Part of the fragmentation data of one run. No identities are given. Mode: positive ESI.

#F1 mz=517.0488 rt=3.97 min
447.2091 0.07, 413.4848 0.06, 382.9832 0.11, 354.0597 0.06, 248.2988 0.07, 245.0899 0.06
241.8282 0.06, 220.8625 0.06, 179.0073 0.05, 173.0211 1.00, 163.8942 0.06, 132.1087 0.06
98.9847 0.49

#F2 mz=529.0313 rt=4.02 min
529.0306 0.32, 377.8393 0.06, 375.0267 0.71, 357.0164 1.00, 339.9872 0.06, 300.9901 0.09
282.9800 0.26, 264.9690 0.08, 258.0434 0.06, 219.1322 0.08, 112.9957 0.05

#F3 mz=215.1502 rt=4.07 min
204.9774 0.05, 196.9793 0.08, 186.9678 0.09, 168.9563 0.05, 157.0974 1.00, 140.9947 0.37
116.0710 0.04, 98.9846 0.05, 86.9921 0.04, 78.9905 0.04, 70.0659 0.05

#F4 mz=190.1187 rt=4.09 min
173.0211 0.37, 167.0555 0.05, 166.9944 0.06, 166.9868 0.15, 166.9432 0.36, 148.9774 0.14
148.9328 0.14, 131.0533 0.38, 130.0503 0.16, 113.9641 0.09, 107.9063 0.12, 98.9847 1.00
86.0970 0.04, 85.0484 0.07, 84.9603 0.17, 84.0450 0.04

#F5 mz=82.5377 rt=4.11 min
74.6012 0.06, 72.2032 0.05, 71.0565 0.06, 71.0298 1.00, 62.0245 0.33

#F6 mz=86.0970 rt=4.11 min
86.0970 1.00, 69.0706 0.08, 61.8927 0.05, 58.0659 0.11, 53.0030 0.06

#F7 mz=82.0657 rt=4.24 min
82.0658 0.17, 80.0582 0.06, 71.0297 0.17, 67.9899 0.20, 53.9982 0.17, 53.0030 1.00

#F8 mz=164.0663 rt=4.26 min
146.0300 0.43, 128.0196 0.13, 122.0197 1.00, 119.9756 0.07, 118.9678 0.07, 118.0353 0.06
104.0093 0.07, 84.9603 0.10

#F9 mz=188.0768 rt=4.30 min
170.0811 0.09, 165.0608 0.07, 164.0405 0.14, 147.0504 0.28, 147.0304 0.13, 146.0300 1.00
136.0458 0.06, 128.0196 0.60, 118.0352 0.19, 110.0090 0.11, 105.0037 0.25, 100.0249 0.11
86.9933 0.25, 68.9830 0.04

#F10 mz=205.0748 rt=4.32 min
187.0818 0.07, 187.0089 0.04, 176.9718 0.07, 163.0279 0.14, 146.0301 0.09, 145.0348 0.04
136.9534 0.12, 135.9703 0.15, 128.9511 0.05, 118.9429 0.17, 102.9707 0.10, 90.9483 0.04
84.9603 1.00

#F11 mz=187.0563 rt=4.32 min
164.0404 0.18, 163.9651 0.12, 159.0618 0.07, 146.0300 1.00, 145.0346 0.13, 141.9833 0.04
136.0457 0.04, 134.9623 0.07, 128.0195 0.27, 119.9755 0.42, 118.9678 0.14, 118.0353 0.12
117.9597 0.08, 116.9521 0.18, 100.9573 0.04, 100.0248 0.07, 98.9846 0.06, 84.9604 0.19

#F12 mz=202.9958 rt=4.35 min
184.9697 0.05, 180.0179 0.04, 179.9797 0.10, 162.0075 0.72, 161.9697 0.06, 143.9969 0.70
133.9748 0.43, 116.0022 0.06, 113.9639 0.04, 102.9706 0.12, 97.9918 0.08, 84.9603 1.00

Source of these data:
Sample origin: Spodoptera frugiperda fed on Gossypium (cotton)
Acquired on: Q Exactive
Preparation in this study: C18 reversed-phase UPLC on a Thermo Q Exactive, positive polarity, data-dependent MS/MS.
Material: larval midgut content
Method: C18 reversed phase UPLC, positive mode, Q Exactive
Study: Massive Cotton pos gutcontent faeces
Repository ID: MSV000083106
